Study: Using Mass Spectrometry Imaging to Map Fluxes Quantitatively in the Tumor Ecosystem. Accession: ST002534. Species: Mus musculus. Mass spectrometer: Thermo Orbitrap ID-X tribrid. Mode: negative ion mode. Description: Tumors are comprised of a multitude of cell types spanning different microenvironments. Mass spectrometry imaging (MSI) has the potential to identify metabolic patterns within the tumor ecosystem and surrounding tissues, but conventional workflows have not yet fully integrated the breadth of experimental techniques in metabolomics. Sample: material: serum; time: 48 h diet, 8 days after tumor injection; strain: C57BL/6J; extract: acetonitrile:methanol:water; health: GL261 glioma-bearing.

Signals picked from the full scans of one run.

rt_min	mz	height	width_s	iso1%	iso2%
8.14	178.026	1.1e4	11	15	-
8.14	132.029	1.1e4	9	-	-
8.14	123.903	9.1e3	11	-	-
8.14	86.033	6.6e3	9	-	-
8.14	357.077	5.6e3	9	-	-
8.14	133.033	4.3e3	9	-	-
8.14	111.009	3.2e3	16	-	-
8.14	112.012	2.9e3	9	-	-
8.17	91.031	4.1e4	11	-	-
8.17	314.880	2.7e4	15	-	-
8.17	294.906	2.0e4	24	-	-
8.17	548.895	7.3e3	9	-	-
8.17	512.824	5.9e3	11	-	-
8.17	414.856	5.8e3	13	-	-
8.17	434.830	4.3e3	13	-	-
8.17	92.022	3.8e3	35	-	-
8.21	173.011	2.0e4	9	-	-
8.21	216.912	6.3e3	18	-	-
8.21	490.843	5.0e3	15	-	-
8.21	174.940	4.9e3	29	-	-
8.21	96.991	3.8e3	24	-	-
8.21	412.848	3.7e3	13	-	-
8.25	194.932	3.0e4	13	-	-
8.25	568.839	7.5e3	11	-	-
8.25	604.910	6.5e3	13	-	-
8.25	194.938	5.4e3	17	-	-
8.25	570.802	5.2e3	11	-	-
8.25	611.146	3.7e3	9	-	-
8.25	95.981	3.1e3	39	-	-
8.28	97.959	3.5e4	15	-	-
8.28	195.927	1.8e4	15	-	-
8.28	546.857	1.3e4	11	-	-
8.28	370.892	1.2e4	11	-	-
8.28	96.955	6.1e3	13	-	-
8.28	272.916	5.6e3	11	-	-
8.28	470.857	4.0e3	13	-	-
8.28	96.993	4.0e3	7	-	-
8.28	722.822	3.5e3	9	-	-
8.28	746.767	3.0e3	9	-	-
8.28	96.995	2.8e3	13	-	-
8.28	392.862	2.7e3	15	-	-
8.32	86.975	8.0e4	41	-	-
8.32	624.853	4.9e4	11	-	-
8.32	194.933	3.2e4	15	-	-
8.32	800.818	1.1e4	13	-	-
8.32	294.908	9.2e3	11	-	-
8.32	472.834	8.9e3	15	-	-
8.32	294.894	6.5e3	11	-	-
8.32	648.799	5.6e3	13	-	-
8.32	79.958	5.1e3	17	-	-
8.32	173.423	4.2e3	30	-	-
8.32	273.927	3.9e3	17	-	-
8.32	81.953	3.2e3	20	-	-
8.32	246.991	3.0e3	15	-	-
8.35	174.961	5.7e4	24	-	-
8.35	174.962	4.6e4	13	-	-
8.35	174.960	4.4e4	24	22	23
8.35	156.950	3.2e4	24	-	-
8.35	194.934	2.7e4	8	-	-
8.35	174.963	2.0e4	19	-	-
8.35	194.936	1.2e4	19	-	-
8.35	470.871	9.8e3	19	-	-
8.35	351.311	7.1e3	59	-	-
8.35	646.836	5.9e3	15	-	-
8.35	548.855	5.8e3	26	-	-
8.35	682.907	5.7e3	17	-	-
8.35	350.906	5.4e3	21	-	-
8.35	274.141	4.5e3	8	-	-
8.35	176.917	4.4e3	15	-	-
8.35	256.947	3.4e3	26	-	-
8.39	174.952	3.6e4	11	-	-
8.39	94.990	2.8e4	24	-	-
8.39	403.832	2.3e4	9	-	-
8.39	174.951	1.3e4	15	-	-
8.39	203.937	6.0e3	15	-	-
8.39	315.851	5.0e3	9	-	-
8.39	430.289	4.0e3	30	-	-
8.39	215.937	3.2e3	19	-	-
8.43	214.938	1.7e4	46	16	22
8.43	138.936	1.1e4	50	-	-
8.43	350.909	8.9e3	30	-	-
8.43	160.931	5.5e3	13	-	-
8.43	200.953	5.1e3	43	-	-
8.43	138.937	4.8e3	63	-	-
8.43	88.989	3.8e3	17	-	-
8.43	142.921	3.7e3	11	-	-
8.43	203.939	3.5e3	15	-	-
8.43	751.836	3.4e3	11	-	-
8.43	160.933	3.4e3	11	-	-
8.43	598.832	3.4e3	13	-	-
8.43	93.010	2.8e3	15	-	-
8.46	702.850	5.7e4	39	7	-
8.46	214.937	2.7e4	63	10	14
8.46	372.891	1.3e4	52	22	-
8.46	538.859	1.1e4	55	-	-
8.46	157.125	6.9e3	32	-	-
8.46	96.969	5.3e3	37	-	-
8.46	272.935	5.2e3	15	-	-
8.46	279.235	4.9e3	26	-	-
8.46	156.939	4.8e3	15	-	-
8.46	551.833	2.7e3	15	-	-
8.50	726.796	4.2e4	63	11	-
8.50	174.953	3.7e4	17	-	-
8.50	78.960	2.6e4	11	-	-
8.50	175.960	2.3e4	83	-	-
8.50	626.841	1.8e4	46	13	-
8.50	802.805	1.0e4	17	-	-
8.50	790.832	7.8e3	33	-	-
8.50	813.794	6.7e3	11	-	-
8.50	878.814	6.2e3	22	-	-
8.50	614.868	5.2e3	13	-	-
8.50	814.779	5.2e3	35	-	-
8.50	819.858	4.7e3	42	-	-
8.50	889.803	4.0e3	26	-	-
8.50	899.301	3.6e3	9	-	-
8.50	156.938	3.6e3	24	-	-
8.50	156.956	3.1e3	37	-	-
8.50	627.342	2.8e3	39	86	-
8.53	714.824	1.0e4	33	27	-
8.53	625.859	8.8e3	94	-	-
8.53	842.822	3.3e3	46	-	-
8.57	281.251	1.0e4	32	-	-
8.57	288.987	8.4e3	17	-	-
8.57	193.031	7.7e3	13	-	-
8.57	193.021	7.6e3	11	-	-
8.57	290.994	7.6e3	17	-	-
8.57	192.028	7.3e3	13	-	-
8.57	192.018	7.1e3	9	-	-
8.57	291.997	6.3e3	17	-	-
8.57	289.990	5.9e3	17	-	-
8.57	289.993	3.2e3	20	-	-
8.57	293.003	2.9e3	6	-	-
8.57	358.907	2.7e3	94	-	-
8.60	113.016	4.1e4	13	-	-
8.60	366.984	9.7e3	13	-	-
8.60	193.032	7.6e3	15	-	-
8.60	192.029	7.6e3	15	-	-
8.60	191.026	7.3e3	13	-	-
8.60	369.994	7.3e3	13	-	-
8.60	115.023	5.1e3	9	-	-
8.60	115.022	4.2e3	15	-	-
8.60	370.997	3.9e3	15	-	-
8.60	542.949	3.8e3	13	-	-
8.60	292.000	2.9e3	17	-	-
8.60	544.956	2.8e3	9	-	-
8.64	112.012	5.2e4	11	-	-
8.64	111.009	5.2e4	11	-	-
8.64	403.833	3.5e4	9	-	-
8.64	113.016	2.4e4	11	-	-
8.64	156.943	2.4e4	19	-	-
8.64	114.019	2.0e4	13	-	-
8.64	114.020	1.1e4	13	-	-
8.64	579.798	1.0e4	13	-	-
8.64	368.991	8.6e3	15	-	-
8.64	367.987	7.8e3	15	-	-
8.64	543.952	3.0e3	9	-	-
8.68	87.009	9.5e3	17	-	-
8.68	643.895	6.9e3	74	-	-
8.68	191.027	3.9e3	13	-	-
8.68	192.031	3.4e3	9	-	-
8.68	88.012	2.9e3	17	-	-
8.71	174.953	3.2e4	24	-	-
8.71	831.833	4.8e3	37	-	-
8.71	173.425	4.2e3	39	-	-
8.71	255.226	3.7e3	26	-	-
8.71	755.823	3.1e3	48	-	-
8.75	83.026	6.1e3	24	-	-
8.75	731.877	6.1e3	53	-	-
8.75	743.850	5.8e3	55	-	-
8.75	801.823	4.4e3	44	-	-
8.75	174.969	4.3e3	39	-	-
8.75	350.939	2.8e3	15	-	-
8.75	194.036	2.7e3	13	-	-
8.79	78.961	1.0e4	24	-	-
8.79	350.935	7.4e3	35	-	-
8.79	537.872	3.9e3	26	-	-
8.79	824.786	2.7e3	50	-	-
8.82	194.928	8.2e4	35	-	-
8.82	156.943	2.0e4	46	-	-
8.82	374.867	1.1e4	181	-	-
8.82	754.841	5.4e3	115	-	-
8.82	649.805	5.0e3	40	-	-
8.82	610.799	4.2e3	168	-	-
8.82	482.846	3.7e3	24	-	-
8.82	85.030	3.5e3	44	-	-
8.82	736.805	3.2e3	112	-	-
8.82	111.010	3.1e3	11	-	-
8.82	196.926	3.1e3	35	-	-
8.86	550.832	3.8e4	128	-	-
8.86	760.904	1.1e4	170	-	-
8.86	713.841	6.9e3	63	-	-
8.86	450.876	6.7e3	70	-	-
8.86	103.041	6.1e3	31	-	-
8.86	274.920	4.8e3	59	-	-
8.86	854.796	2.9e3	59	-	-
8.90	725.815	8.6e3	50	-	-
8.90	742.867	5.5e3	15	-	-
8.90	471.854	4.7e3	42	-	-
8.90	203.937	3.7e3	40	-	-
8.90	526.905	3.2e3	27	-	-
